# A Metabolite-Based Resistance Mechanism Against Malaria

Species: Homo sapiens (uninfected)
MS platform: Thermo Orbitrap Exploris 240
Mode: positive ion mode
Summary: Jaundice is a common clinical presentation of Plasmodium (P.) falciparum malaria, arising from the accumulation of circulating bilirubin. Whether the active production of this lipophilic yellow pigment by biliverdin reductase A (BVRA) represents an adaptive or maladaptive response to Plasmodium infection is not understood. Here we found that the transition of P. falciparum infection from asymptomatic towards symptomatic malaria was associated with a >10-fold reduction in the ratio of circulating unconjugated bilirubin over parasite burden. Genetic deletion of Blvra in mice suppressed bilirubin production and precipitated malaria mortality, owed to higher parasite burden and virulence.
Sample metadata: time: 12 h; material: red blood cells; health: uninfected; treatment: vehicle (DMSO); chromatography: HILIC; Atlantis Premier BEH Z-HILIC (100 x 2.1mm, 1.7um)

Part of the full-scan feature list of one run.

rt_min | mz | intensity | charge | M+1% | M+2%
14.37 | 837.218 | 5.8e4 | - | - | -
14.38 | 840.221 | 1.9e5 | - | - | -
14.38 | 723.192 | 1.1e5 | - | - | -
14.40 | 723.143 | 1.2e5 | - | - | -
14.40 | 882.521 | 1.2e5 | - | - | -
14.40 | 800.420 | 1.1e5 | 1 | 71 | 91
14.40 | 850.334 | 1.0e5 | - | - | -
14.40 | 797.632 | 8.4e4 | - | - | -
14.40 | 844.997 | 7.8e4 | - | - | -
14.40 | 802.260 | 7.2e4 | - | - | -
14.41 | 846.830 | 1.7e5 | - | - | -
14.41 | 799.998 | 1.4e5 | - | - | -
14.41 | 779.790 | 1.1e5 | - | - | -
14.41 | 882.631 | 1.0e5 | - | - | -
14.41 | 261.036 | 9.2e4 | - | - | -
14.41 | 844.057 | 8.9e4 | 3 | 188 | -
14.41 | 758.399 | 7.8e4 | - | - | -
14.41 | 462.193 | 6.5e4 | - | - | -
14.41 | 844.885 | 6.4e4 | - | - | -
14.41 | 886.117 | 5.9e4 | - | - | -
14.43 | 245.233 | 1.1e5 | - | - | -
14.43 | 843.110 | 9.2e4 | - | - | -
14.43 | 837.108 | 7.8e4 | - | - | -
14.43 | 845.662 | 7.7e4 | - | - | -
14.44 | 759.602 | 1.9e5 | - | - | -
14.44 | 891.526 | 1.4e5 | - | - | -
14.44 | 850.391 | 1.1e5 | - | - | -
14.44 | 890.115 | 1.0e5 | - | - | -
14.44 | 723.478 | 8.8e4 | - | - | -
14.44 | 234.144 | 7.9e4 | - | - | -
14.44 | 795.104 | 6.2e4 | - | - | -
14.46 | 842.499 | 2.3e5 | - | - | -
14.46 | 721.287 | 2.3e5 | - | - | -
14.46 | 839.442 | 1.3e5 | - | - | -
14.46 | 794.631 | 1.2e5 | - | - | -
14.46 | 891.411 | 1.2e5 | - | - | -
14.46 | 798.104 | 1.1e5 | - | - | -
14.46 | 759.702 | 1.1e5 | 2 | 102 | -
14.46 | 838.385 | 9.7e4 | - | - | -
14.46 | 893.820 | 9.2e4 | - | - | -
14.46 | 858.170 | 8.1e4 | - | - | -
14.46 | 796.001 | 7.2e4 | - | - | -
14.46 | 755.249 | 7.1e4 | - | - | -
14.46 | 846.382 | 6.5e4 | - | - | -
14.46 | 840.053 | 6.5e4 | - | - | -
14.46 | 793.314 | 6.4e4 | - | - | -
14.47 | 840.554 | 2.0e5 | - | - | -
14.47 | 850.280 | 1.9e5 | - | - | -
14.47 | 846.774 | 1.3e5 | - | - | -
14.47 | 794.734 | 1.3e5 | - | - | -
14.47 | 756.449 | 1.2e5 | - | - | -
14.47 | 843.165 | 1.2e5 | - | - | -
14.47 | 838.110 | 1.2e5 | - | - | -
14.47 | 723.239 | 1.0e5 | - | - | -
14.47 | 845.054 | 1.0e5 | - | - | -
14.47 | 839.664 | 9.0e4 | - | - | -
14.47 | 798.789 | 9.0e4 | - | - | -
14.47 | 723.431 | 8.2e4 | - | - | -
14.47 | 882.410 | 7.0e4 | - | - | -
14.49 | 887.173 | 7.9e4 | - | - | -
14.49 | 799.943 | 7.3e4 | - | - | -
14.52 | 798.420 | 1.1e5 | - | - | -
14.52 | 896.467 | 1.0e5 | - | - | -
14.52 | 843.055 | 9.1e4 | - | - | -
14.52 | 885.685 | 8.1e4 | - | - | -
14.52 | 850.168 | 8.0e4 | - | - | -
14.52 | 186.221 | 5.8e4 | - | - | -
14.54 | 796.157 | 2.0e5 | - | - | -
14.54 | 794.893 | 1.5e5 | - | - | -
14.54 | 896.348 | 1.3e5 | - | - | -
14.54 | 721.478 | 1.2e5 | - | - | -
14.54 | 890.233 | 7.4e4 | - | - | -
14.55 | 888.055 | 2.0e5 | - | - | -
14.55 | 805.422 | 1.5e5 | - | - | -
14.55 | 756.499 | 1.4e5 | - | - | -
14.55 | 858.280 | 1.3e5 | - | - | -
14.55 | 850.335 | 9.9e4 | - | - | -
14.55 | 891.646 | 9.8e4 | - | - | -
14.55 | 887.113 | 9.1e4 | - | - | -
14.55 | 837.161 | 8.1e4 | - | - | -
14.55 | 888.761 | 7.2e4 | - | - | -
14.55 | 892.586 | 7.1e4 | - | - | -
14.55 | 898.995 | 6.5e4 | - | - | -
14.55 | 889.233 | 6.4e4 | - | - | -
14.57 | 895.466 | 1.3e5 | - | - | -
14.57 | 799.788 | 1.1e5 | - | - | -
14.57 | 794.210 | 1.0e5 | - | - | -
14.57 | 839.554 | 9.8e4 | - | - | -
14.57 | 801.736 | 8.4e4 | - | - | -
14.57 | 845.110 | 8.2e4 | - | - | -
14.58 | 798.000 | 1.4e5 | - | - | -
14.58 | 892.293 | 1.3e5 | - | - | -
14.58 | 839.166 | 1.2e5 | 1 | 77 | -
14.58 | 795.577 | 1.0e5 | - | - | -
14.58 | 798.737 | 9.5e4 | - | - | -
14.58 | 837.276 | 7.7e4 | - | - | -
14.60 | 843.555 | 3.7e5 | - | - | -
14.60 | 194.117 | 2.9e5 | - | - | -
14.60 | 850.112 | 1.4e5 | - | - | -
14.60 | 894.584 | 1.3e5 | - | - | -
